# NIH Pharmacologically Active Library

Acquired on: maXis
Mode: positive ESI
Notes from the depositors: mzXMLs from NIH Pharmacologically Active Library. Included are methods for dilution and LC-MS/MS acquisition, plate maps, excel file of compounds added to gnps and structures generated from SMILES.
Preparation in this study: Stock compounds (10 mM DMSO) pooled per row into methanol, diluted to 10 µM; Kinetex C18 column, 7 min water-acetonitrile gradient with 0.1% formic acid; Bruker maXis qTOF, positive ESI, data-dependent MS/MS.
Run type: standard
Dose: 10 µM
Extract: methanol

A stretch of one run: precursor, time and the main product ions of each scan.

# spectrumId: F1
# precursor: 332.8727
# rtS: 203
115.0473   182
120.1056   182
123.1119   170
126.0514   185
145.0468   310
156.0968   174
159.0666   363
160.0730   163
165.0746   178
186.9293   189
202.0827   170
202.1094   223
203.1159   208
204.0948   197
205.1016   999
206.1064   201
222.1296   575
246.1523   163
$$$$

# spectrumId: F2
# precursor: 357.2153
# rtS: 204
99.0435   378
102.0877   470
115.0378   353
121.1044   403
123.1196   378
135.0461   554
140.9209   428
145.0494   999
156.0992   311
159.0648   848
184.1126   311
196.1450   411
202.1101   630
205.1005   420
216.1289   361
250.1527   361
300.1982   319
347.2270   353
$$$$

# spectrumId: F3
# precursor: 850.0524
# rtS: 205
83.1172   173
128.8532   194
319.9302   194
327.9574   178
368.9938   178
416.9230   161
431.9418   173
451.9527   210
474.9768   194
486.2863   194
508.8711   219
544.0356   334
564.9470   153
675.9572   438
695.9658   210
807.9998   999
808.9861   153
809.0054   301
$$$$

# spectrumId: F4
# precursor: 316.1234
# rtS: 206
75.8771   307
107.0472   236
114.0100   230
120.0641   269
123.1124   379
131.9761   302
151.1435   302
154.0125   241
156.0172   220
167.0289   274
192.0766   417
193.0885   999
202.9485   225
229.0095   258
245.0262   220
286.0674   247
314.1712   252
316.1201   236
$$$$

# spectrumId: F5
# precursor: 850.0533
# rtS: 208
110.9892   244
236.9595   250
320.9134   250
337.0667   289
412.9583   266
430.9003   216
440.0039   222
474.8426   328
540.0418   255
552.5457   294
556.8065   261
583.9553   228
680.0469   222
694.0067   239
759.5897   222
808.0048   999
809.0046   749
810.0087   222
$$$$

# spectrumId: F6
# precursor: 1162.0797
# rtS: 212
159.0708   244
173.1676   199
174.1301   303
181.0493   452
182.0533   184
216.1246   209
226.0585   229
238.1389   219
239.0897   209
239.1520   209
241.0687   999
242.0778   383
608.3190   184
679.7147   199
713.7119   219
717.7586   179
784.0504   224
880.8957   229
$$$$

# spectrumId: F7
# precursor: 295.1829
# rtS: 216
123.1161   491
135.0867   421
144.0789   412
145.0787   429
146.0584   421
152.1087   421
156.0756   438
157.0505   412
180.0787   412
181.0907   570
182.0900   464
184.0737   622
196.1060   447
202.1037   464
208.1135   710
238.1235   666
253.1697   999
264.1414   604
$$$$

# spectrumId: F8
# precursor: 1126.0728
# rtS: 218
106.8661   320
202.0389   310
205.0629   999
205.1325   456
205.9508   446
206.0622   349
207.0633   427
208.1014   340
223.0711   378
341.2302   349
343.1631   398
732.5504   572
825.5859   340
864.8603   320
877.0540   349
907.5937   359
922.9901   340
1115.9913   340
$$$$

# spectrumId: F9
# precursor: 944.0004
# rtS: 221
140.1423   208
219.0868   284
338.3722   264
395.4767   229
498.4884   389
533.2684   250
593.1044   208
605.0929   278
613.6909   229
675.0575   236
692.6855   333
716.7082   243
779.9091   229
841.7681   229
844.2529   250
873.2504   229
903.0485   319
943.9949   999
$$$$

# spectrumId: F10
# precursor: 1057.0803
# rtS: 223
107.9656   330
109.0810   315
114.1057   406
210.0930   376
225.0691   300
226.9481   338
326.1219   300
363.2854   300
417.8503   293
497.0544   315
498.4842   308
578.7916   323
672.7329   338
693.9070   293
840.6083   346
914.7614   496
943.9891   999
944.9714   421
$$$$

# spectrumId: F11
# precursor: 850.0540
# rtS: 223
183.9534   253
246.9211   247
274.9783   359
380.8244   270
439.1234   323
453.8377   270
461.1939   282
471.9586   247
521.9588   317
543.9396   282
554.7466   282
563.9670   470
572.8505   264
573.7797   259
583.3686   306
675.9803   288
807.9954   999
809.0016   370
$$$$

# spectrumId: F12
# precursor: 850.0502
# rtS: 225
107.9636   240
161.0289   229
199.9853   229
319.9374   204
329.9828   194
359.9399   235
377.1824   219
481.0650   235
489.0250   199
523.9572   240
543.3912   224
669.8405   209
675.9688   398
765.3864   204
806.3763   199
807.7733   199
807.9888   999
847.3892   683
$$$$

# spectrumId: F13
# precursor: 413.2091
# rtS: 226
122.0966   630
123.1037   352
133.0714   324
140.1048   482
234.1220   369
286.1458   329
300.0914   517
300.0962   500
322.6558   318
330.1889   324
336.1758   386
344.1767   454
344.6804   482
352.1624   375
353.1832   999
353.6692   335
383.7080   324
397.1928   352
$$$$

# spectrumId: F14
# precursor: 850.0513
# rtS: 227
129.9809   240
225.1289   211
232.9206   211
274.0024   234
359.9311   234
388.9970   291
424.4713   205
432.9438   251
451.9532   331
462.0023   211
543.9434   228
563.9445   211
564.0673   228
604.9075   211
676.0229   297
808.0038   999
808.9839   434
848.3981   234
$$$$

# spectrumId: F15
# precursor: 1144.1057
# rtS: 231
110.8843   120
120.9862   155
195.1094   124
219.1044   124
223.0948   999
224.0923   194
225.1077   152
227.1189   141
228.1608   124
291.1566   173
502.4063   236
586.0680   184
733.6387   191
761.0817   173
826.9301   159
882.0177   131
944.0173   311
945.0143   166
$$$$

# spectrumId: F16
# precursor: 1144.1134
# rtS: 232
68.0985   272
164.9979   222
172.0145   233
223.0963   999
224.0946   178
259.0636   222
353.8261   328
570.7753   222
609.7629   189
738.2554   244
887.9627   233
905.2032   216
922.0413   205
932.5626   172
933.9002   272
943.9869   500
979.9368   200
1092.7961   200
$$$$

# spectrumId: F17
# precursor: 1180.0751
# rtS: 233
58.9391   118
158.9670   202
185.9564   124
246.1555   155
259.0571   999
260.0288   118
260.0598   128
261.1437   121
277.0781   172
278.0663   145
324.8796   145
365.0972   124
601.7494   124
602.6969   148
716.7301   131
895.5707   145
943.9960   195
953.4959   121
$$$$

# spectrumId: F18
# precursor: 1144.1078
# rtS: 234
107.9718   256
125.9442   195
217.0912   190
223.0941   999
223.1266   345
224.0961   195
259.0509   252
269.0111   164
369.0706   225
431.3136   208
510.4059   221
634.5689   225
716.1495   186
756.6361   172
849.3561   172
896.4822   159
943.9683   407
959.6577   168
$$$$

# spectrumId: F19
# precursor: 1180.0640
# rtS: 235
100.0549   143
107.9656   146
133.9798   117
135.0023   140
245.0046   185
259.0157   143
259.0582   999
261.0586   120
329.2095   127
628.7315   114
737.5854   120
789.9969   117
812.6279   137
944.0007   381
944.1161   133
945.0137   156
946.0067   137
1148.7820   124
$$$$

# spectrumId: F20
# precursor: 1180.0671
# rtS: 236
236.9839   118
259.0551   999
260.0671   347
273.1101   147
277.0580   125
336.3872   122
465.8643   122
565.7508   184
578.4131   111
597.8251   136
651.7393   122
922.0290   114
931.5537   122
943.9684   122
944.0054   232
981.3825   122
1052.8949   133
1084.0825   177
$$$$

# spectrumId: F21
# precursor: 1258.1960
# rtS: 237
159.0322   122
219.0573   155
222.1405   151
332.8921   142
337.1849   142
501.1894   116
672.4745   126
735.7374   113
787.4587   113
931.6813   148
943.9941   999
944.1068   229
944.9876   245
945.9722   177
947.0225   113
1057.6923   226
1073.9231   122
1125.3057   132
$$$$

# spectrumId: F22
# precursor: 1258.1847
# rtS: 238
223.0875   111
245.1070   111
325.0082   116
329.2234   142
593.8602   149
623.1385   111
669.1284   149
774.7479   177
811.1180   94
812.4677   101
826.2829   114
875.5861   119
916.7898   111
943.9894   999
944.9830   200
946.9664   119
959.3168   114
1242.9994   139
$$$$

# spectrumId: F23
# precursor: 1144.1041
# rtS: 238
223.0936   999
223.1232   200
224.0964   404
260.0637   224
305.1388   200
331.2307   190
414.2731   162
682.7318   171
686.4238   195
690.4448   285
747.6939   171
763.5870   181
798.5888   205
943.9973   357
944.9904   252
946.0013   185
988.9778   214
989.6288   166
$$$$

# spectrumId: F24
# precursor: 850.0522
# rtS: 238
94.9804   237
132.0240   231
164.9594   347
203.0589   294
297.9640   225
359.9581   266
422.3000   248
471.9362   271
522.7677   381
550.6984   225
563.9638   260
589.7834   231
592.0380   219
613.8530   231
675.9818   364
709.8878   243
807.9969   999
809.0109   421
$$$$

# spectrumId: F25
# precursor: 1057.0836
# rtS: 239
136.0747   900
142.0881   356
299.3641   366
438.8728   366
472.7454   514
521.6082   415
537.0114   583
577.2312   376
598.5015   415
609.7084   514
725.1244   376
733.3313   396
751.0068   346
823.4539   356
829.5074   376
869.0147   445
943.9963   999
944.1234   425
$$$$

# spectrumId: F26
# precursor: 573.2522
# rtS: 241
126.9872   161
170.9252   107
171.8319   125
253.0098   186
255.0908   143
259.0571   999
260.0634   165
272.8768   150
276.9290   172
278.0596   165
303.1574   125
313.1950   129
325.1953   129
332.2172   125
373.8192   129
415.9485   115
439.1735   143
565.4577   111
$$$$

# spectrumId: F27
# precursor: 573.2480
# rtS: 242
106.9361   109
121.9052   154
150.0226   128
170.0572   165
185.0131   109
232.9265   109
251.0760   181
256.1440   142
258.1610   134
259.0575   999
260.0625   293
286.9474   123
337.1763   134
372.8885   137
427.0254   106
450.8450   140
458.1898   112
476.8353   120
$$$$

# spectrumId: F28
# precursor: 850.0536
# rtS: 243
226.9569   159
267.0160   181
304.7707   199
330.2428   195
431.9417   195
443.2785   164
451.9780   221
452.8374   243
534.8414   190
543.9659   195
563.9630   190
635.4610   195
648.4660   172
655.9632   300
675.9731   371
677.2725   181
807.9962   999
809.0140   327
$$$$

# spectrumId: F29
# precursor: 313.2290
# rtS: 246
107.0452   152
131.0905   185
183.1053   165
184.1161   373
185.1194   650
186.1234   193
197.1235   261
198.1273   521
202.0989   189
210.1305   193
212.1466   285
217.0414   169
230.9957   169
245.1541   185
260.0556   197
268.2021   317
269.2167   241
313.2263   999
$$$$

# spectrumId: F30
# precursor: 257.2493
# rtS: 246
127.0141   710
149.1305   111
156.0844   932
163.9769   932
178.0813   866
198.9199   755
200.0725   999
242.1531   621
$$$$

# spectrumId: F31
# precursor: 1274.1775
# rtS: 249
133.9821   157
307.1522   134
343.1745   140
351.1509   164
683.3572   200
713.8292   114
767.9229   117
787.9119   114
813.9505   114
943.7310   130
943.9921   999
958.9427   117
978.9345   127
1039.1849   140
1045.4498   140
1091.0013   117
1156.5664   140
1217.9663   117
$$$$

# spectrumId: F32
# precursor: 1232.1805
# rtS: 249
133.9867   212
219.1047   175
311.1566   508
312.1569   179
329.2529   158
453.2869   150
694.5995   162
713.6910   146
757.7370   158
782.7249   154
796.5894   146
812.9685   166
873.0042   183
883.6213   208
943.9947   999
944.1102   171
944.9979   512
1229.0054   258
$$$$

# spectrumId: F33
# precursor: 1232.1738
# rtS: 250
241.1445   229
311.1785   312
312.1602   305
354.1708   312
555.7973   243
709.9526   250
718.8470   222
731.7755   229
746.5963   381
778.7430   236
819.7582   305
844.4965   229
880.6006   229
892.6368   229
902.7263   257
922.6281   305
944.0026   999
984.9602   270
$$$$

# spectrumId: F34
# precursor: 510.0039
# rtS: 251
103.0776   180
127.9580   205
128.1066   144
148.0645   189
152.1044   185
216.9492   999
225.0990   165
306.8872   180
320.9099   152
324.3525   165
331.2095   144
335.9131   165
336.9608   160
341.0320   221
352.0078   409
353.0063   177
422.0187   177
424.0122   156
$$$$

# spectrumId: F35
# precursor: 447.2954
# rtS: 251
116.0379   125
173.8677   155
184.1236   159
197.1834   217
209.0443   88
238.1406   103
239.0875   155
268.1338   151
306.0962   147
323.2423   170
331.8183   206
337.1143   107
350.1447   173
362.1029   177
376.0854   147
402.1584   129
443.8113   170
447.2925   999
$$$$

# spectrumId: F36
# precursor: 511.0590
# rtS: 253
126.1408   158
160.0529   154
212.9355   180
216.9512   999
217.9596   323
220.9320   158
231.9738   180
304.9100   150
311.9108   161
340.2018   158
352.0053   796
353.0085   255
363.2476   199
369.9658   180
389.2482   180
391.1904   173
392.7902   161
440.4968   161
$$$$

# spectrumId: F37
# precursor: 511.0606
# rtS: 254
68.0525   137
148.0616   157
184.1748   150
216.9525   914
217.9566   171
219.7856   157
225.1138   178
279.3088   133
286.8564   127
324.0370   133
334.2553   120
351.1694   123
352.0045   999
353.0009   202
354.8640   130
390.2107   154
394.0256   171
443.8614   127
$$$$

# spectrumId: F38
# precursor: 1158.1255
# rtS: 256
107.9242   171
143.0863   163
225.0719   198
236.1696   124
237.1111   999
238.1115   405
239.0903   127
242.1343   130
331.2310   112
534.0133   157
636.7059   115
643.1857   109
779.2201   130
800.2891   118
876.8948   133
942.8071   130
943.9891   130
944.0375   109
$$$$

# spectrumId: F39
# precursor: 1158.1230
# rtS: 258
107.9718   156
126.9975   189
198.8891   149
222.0427   137
235.0608   137
237.1088   999
239.0813   167
239.1121   230
241.0580   186
255.1067   149
257.0846   271
401.3884   163
630.7142   152
794.8992   156
870.9999   204
924.2972   204
963.0516   156
1072.9521   145
$$$$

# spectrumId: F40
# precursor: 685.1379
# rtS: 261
123.0164   143
254.0329   51
354.0608   999
355.0614   170
356.0594   226
$$$$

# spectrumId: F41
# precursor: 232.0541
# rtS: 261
54.8975   508
108.1372   464
113.9611   705
128.0524   455
152.0484   384
152.0644   437
162.1242   384
167.0726   392
168.0206   518
169.1163   455
179.0759   562
180.0841   401
196.0751   999
197.0785   740
199.0798   384
214.0314   490
214.0409   437
222.0634   419
$$$$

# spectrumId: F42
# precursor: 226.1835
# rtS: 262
73.8878   315
97.9773   315
113.0032   529
116.9938   291
131.0126   529
143.9900   321
165.0541   285
166.9491   315
167.0417   303
167.0716   428
169.0671   416
174.9794   291
175.0005   351
178.0592   701
181.0694   714
214.0426   678
217.0406   428
222.0555   999
$$$$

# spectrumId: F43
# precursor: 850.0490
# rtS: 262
156.9957   255
164.9621   233
199.9710   244
215.9723   233
309.1294   250
330.0331   244
353.0403   255
360.0679   277
512.1606   244
563.9595   266
563.9911   380
675.9766   423
800.1821   244
808.0016   999
808.9882   293
809.9856   244
835.0947   250
842.1782   244
$$$$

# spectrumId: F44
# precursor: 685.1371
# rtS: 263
123.0168   140
254.0320   51
354.0615   999
355.0631   278
356.0587   313
357.0622   55
$$$$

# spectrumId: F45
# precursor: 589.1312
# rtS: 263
104.9612   54
108.0441   51
123.0176   80
147.8874   69
199.8501   57
254.0298   94
255.0334   48
256.0320   49
256.0976   175
257.0493   63
261.1140   99
262.1090   53
300.0223   53
353.0665   61
354.0615   999
355.0623   237
356.0534   399
357.0620   85
$$$$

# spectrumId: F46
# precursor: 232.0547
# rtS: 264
104.0436   187
112.9647   235
122.0591   250
152.0601   255
155.0640   245
167.0784   192
169.0923   500
178.0642   336
179.0739   538
179.1292   192
181.0625   523
196.0779   999
197.0801   221
202.0561   187
211.0750   192
214.0480   207
217.0208   216
223.0611   226
$$$$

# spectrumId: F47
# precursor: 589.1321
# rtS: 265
123.0187   51
124.0195   41
254.0291   78
354.0603   999
355.0666   182
356.0594   193
357.0625   134
$$$$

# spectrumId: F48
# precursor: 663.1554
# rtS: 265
136.0681   91
145.0668   105
196.0809   160
197.0798   319
214.0387   109
216.0368   139
232.0539   999
234.0473   342
258.0329   132
261.0406   100
278.0927   96
290.0718   365
291.0733   164
292.0684   164
332.0776   125
337.1945   103
422.0388   94
442.5122   109
$$$$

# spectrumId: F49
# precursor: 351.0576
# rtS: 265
84.9141   295
101.0287   269
122.9115   236
131.0130   279
143.0158   516
177.0522   247
194.0628   295
195.0761   306
196.0758   381
197.0831   424
207.0118   247
214.0425   333
216.0449   338
232.0546   999
233.0592   338
234.0761   269
253.0097   247
315.0432   258
$$$$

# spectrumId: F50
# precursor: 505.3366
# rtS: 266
144.9829   46
173.0812   45
179.1266   52
206.9518   41
228.9222   49
230.8838   42
250.1308   47
258.0459   56
265.2118   54
268.0261   66
281.0611   59
283.1772   46
300.8953   58
318.7954   55
433.0139   52
444.5238   52
446.2631   56
505.3352   999
$$$$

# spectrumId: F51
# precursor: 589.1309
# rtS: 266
48.9439   193
109.0706   226
189.0769   193
190.9535   212
235.9770   198
247.9886   189
258.0533   245
297.1131   193
311.9282   165
318.7528   217
354.0601   999
355.0631   448
356.0528   495
376.8653   217
410.7852   179
438.9900   179
488.1052   231
565.9688   231
$$$$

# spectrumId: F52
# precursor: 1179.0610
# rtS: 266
128.9617   87
132.9841   66
144.9757   59
258.0560   999
259.0526   130
260.0555   107
277.0681   59
356.0610   56
511.2064   56
514.8895   71
564.6249   61
664.7245   70
758.0873   63
774.7545   61
930.1210   70
943.9962   197
944.9782   76
1021.7174   59
$$$$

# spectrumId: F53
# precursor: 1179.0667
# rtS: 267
175.0375   88
258.0554   999
259.0550   125
260.0511   154
315.0964   74
606.7690   96
628.7614   106
658.6580   78
701.8041   90
736.7154   80
751.1823   92
802.6731   84
859.6129   72
943.9872   203
944.9810   123
945.9700   102
946.0312   74
951.1374   76
$$$$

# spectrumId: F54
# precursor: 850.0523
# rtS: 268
227.0021   264
236.9534   264
237.0810   270
243.9372   294
266.9618   300
337.0156   270
356.9442   319
382.0722   294
431.9482   300
431.9876   331
471.9673   270
530.1436   276
574.5573   251
597.9229   257
675.9956   276
768.0662   288
807.9926   999
809.0103   300
$$$$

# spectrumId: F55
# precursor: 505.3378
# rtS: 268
190.0334   89
218.0601   91
219.0664   71
251.0225   104
258.0588   97
274.1573   93
295.2020   93
308.2764   130
336.7965   85
339.2555   69
361.8909   79
365.1429   75
410.8015   73
427.0298   97
429.2948   81
456.3600   79
462.1007   95
505.3355   999
$$$$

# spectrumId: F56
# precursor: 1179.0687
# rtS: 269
49.0484   104
132.9865   116
145.8254   137
177.0100   104
250.0774   90
257.9182   95
258.0548   999
259.0577   232
546.3551   90
603.6893   109
632.2148   97
658.7041   99
681.6726   90
714.9037   92
717.2525   118
810.9666   90
942.1298   118
943.9866   305
$$$$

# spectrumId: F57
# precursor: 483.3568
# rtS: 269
117.1252   317
118.0576   329
154.9502   221
214.9267   203
237.1036   365
245.9744   209
249.1498   209
250.1793   999
251.1266   311
259.0537   233
274.0288   275
274.1309   239
277.9734   174
342.8943   191
392.2501   281
421.2708   185
424.0778   257
481.2482   281
$$$$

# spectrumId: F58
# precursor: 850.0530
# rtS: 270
179.9881   166
237.9533   249
330.2612   196
334.2263   188
339.1565   170
360.9261   214
563.9948   209
564.9752   205
584.6722   179
629.2108   201
653.7478   179
655.9661   314
660.8409   253
675.0995   175
675.9756   244
695.9910   170
808.0051   999
809.0051   236
$$$$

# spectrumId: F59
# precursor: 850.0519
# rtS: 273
194.0406   232
274.9882   219
304.2255   193
323.0847   180
380.7388   206
398.2443   201
400.8381   180
452.9561   219
472.2611   159
563.7266   171
593.3470   244
607.3522   163
675.9785   236
807.9954   999
808.1110   184
808.8306   189
809.0372   180
817.0020   180
$$$$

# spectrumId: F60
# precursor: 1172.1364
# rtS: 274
97.0556   98
135.0022   103
232.0040   94
249.0899   80
249.1434   92
250.9308   94
251.1278   999
252.1314   257
377.1898   80
455.3185   103
540.9160   80
553.8093   87
865.3580   80
881.6340   85
943.9961   192
944.1951   87
944.7639   114
944.9964   141
$$$$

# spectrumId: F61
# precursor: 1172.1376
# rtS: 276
85.0811   85
105.0367   120
218.7924   111
249.1371   79
251.0287   79
251.1262   999
252.1327   172
257.1228   89
450.8408   91
455.8242   111
612.8237   91
617.7408   93
753.8136   99
766.7041   87
943.9902   150
944.9936   118
948.6896   77
1074.0083   83
$$$$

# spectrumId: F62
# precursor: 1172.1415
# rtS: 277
121.1395   92
129.1743   106
144.1621   90
162.0634   104
248.2049   92
250.1768   111
250.7985   94
251.1245   999
252.1340   288
253.1292   106
412.0931   97
574.0562   92
724.2517   145
757.2655   104
835.3250   116
906.6829   116
943.9966   172
944.9955   135
$$$$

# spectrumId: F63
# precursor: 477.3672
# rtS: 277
168.9455   94
195.9333   92
197.9134   85
197.9974   92
228.2542   104
247.1243   96
249.1465   67
249.7878   77
249.9514   71
250.1766   999
251.1243   425
251.1789   166
252.1399   83
265.0951   94
266.1465   83
269.1220   79
290.9089   77
358.8153   98
$$$$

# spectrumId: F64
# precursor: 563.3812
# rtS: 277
129.9808   197
251.1245   174
279.0922   151
284.1459   178
290.0609   190
291.9622   197
311.8755   151
322.0445   143
323.3495   143
336.9132   151
364.9602   174
390.8872   170
397.2282   194
437.8231   147
471.7856   170
505.3419   163
545.5875   182
563.3783   999
$$$$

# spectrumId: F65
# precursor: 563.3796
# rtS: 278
123.1153   136
189.1618   88
226.0435   88
238.8566   88
249.0868   97
254.9827   133
260.9088   95
285.0995   93
300.1431   86
306.1414   90
333.1609   93
337.0986   114
381.3100   93
400.8581   112
440.3087   124
469.9026   100
471.5046   105
563.3760   999
$$$$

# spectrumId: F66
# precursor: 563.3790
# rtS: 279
151.9693   40
163.0861   48
235.1920   40
273.1661   47
297.0445   45
330.8220   45
331.1768   43
338.1078   42
360.8427   42
370.1801   45
423.1477   42
429.2835   44
432.2150   47
443.2872   45
452.0418   46
506.5103   44
524.9003   44
563.3756   999
$$$$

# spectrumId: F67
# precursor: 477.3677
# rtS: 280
123.1191   110
203.0563   128
203.0904   86
219.0221   84
222.2177   84
224.0550   57
237.1250   81
250.1780   999
251.1775   178
251.9471   57
267.1243   92
274.8034   92
279.0927   59
330.8654   59
341.8226   62
360.1059   66
388.0788   101
414.2697   70
$$$$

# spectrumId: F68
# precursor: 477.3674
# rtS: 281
131.0062   139
149.1293   87
158.9946   94
174.0908   82
190.9233   99
193.1020   80
247.1355   115
250.1776   999
251.1296   89
251.1843   306
260.1732   78
298.1879   80
317.1949   78
331.2167   94
341.8594   108
354.1670   99
368.0618   108
457.8364   110
$$$$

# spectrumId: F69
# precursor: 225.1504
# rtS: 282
91.0534   387
105.0734   251
117.0757   193
119.0876   193
123.0800   322
142.9483   193
143.1626   183
149.0623   304
149.0973   279
152.0945   186
169.0853   294
170.0985   269
171.1066   530
177.0917   290
195.1021   519
196.1080   258
209.1248   319
225.1510   999
$$$$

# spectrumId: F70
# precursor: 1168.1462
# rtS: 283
192.0635   163
245.1541   150
247.1294   999
248.1579   124
250.1878   160
251.1281   247
251.1832   120
265.1449   247
414.6911   182
519.8329   130
523.1144   160
538.1932   205
552.8965   150
586.3624   117
730.7418   124
886.3741   166
943.9784   612
960.2246   120
$$$$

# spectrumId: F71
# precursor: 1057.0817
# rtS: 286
137.0775   495
237.9162   388
285.0457   369
434.4728   369
438.8438   359
498.1952   378
509.8257   427
556.8954   495
641.9245   359
699.2646   398
702.6897   398
722.7204   417
751.1926   378
853.8566   437
943.9703   534
944.0359   999
945.0146   592
945.1370   417
$$$$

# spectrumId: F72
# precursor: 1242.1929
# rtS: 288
317.1733   184
321.1767   454
322.1950   194
326.1720   189
620.6425   189
753.2067   205
784.0331   173
852.2811   173
853.3098   200
874.1974   178
893.5340   232
944.0008   999
945.1490   189
945.9618   259
949.2653   216
951.3881   211
997.6913   281
1079.4803   194
$$$$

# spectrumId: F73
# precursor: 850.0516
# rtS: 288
168.0077   205
183.9479   229
209.9342   195
236.9654   239
254.9589   244
258.9545   219
288.9229   336
337.9513   214
451.9499   292
479.9954   219
515.9827   200
525.7803   219
563.9768   210
589.3635   219
639.0331   210
694.0847   239
807.9939   999
808.8076   253
$$$$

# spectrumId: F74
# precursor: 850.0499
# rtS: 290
173.9855   283
175.9944   361
221.8913   354
234.9568   312
265.9738   354
331.9303   319
360.9218   383
412.8931   404
521.7991   312
526.7070   326
561.9980   340
587.9774   333
655.9731   319
675.9857   319
701.3340   333
807.9806   999
808.4452   305
808.9739   567
$$$$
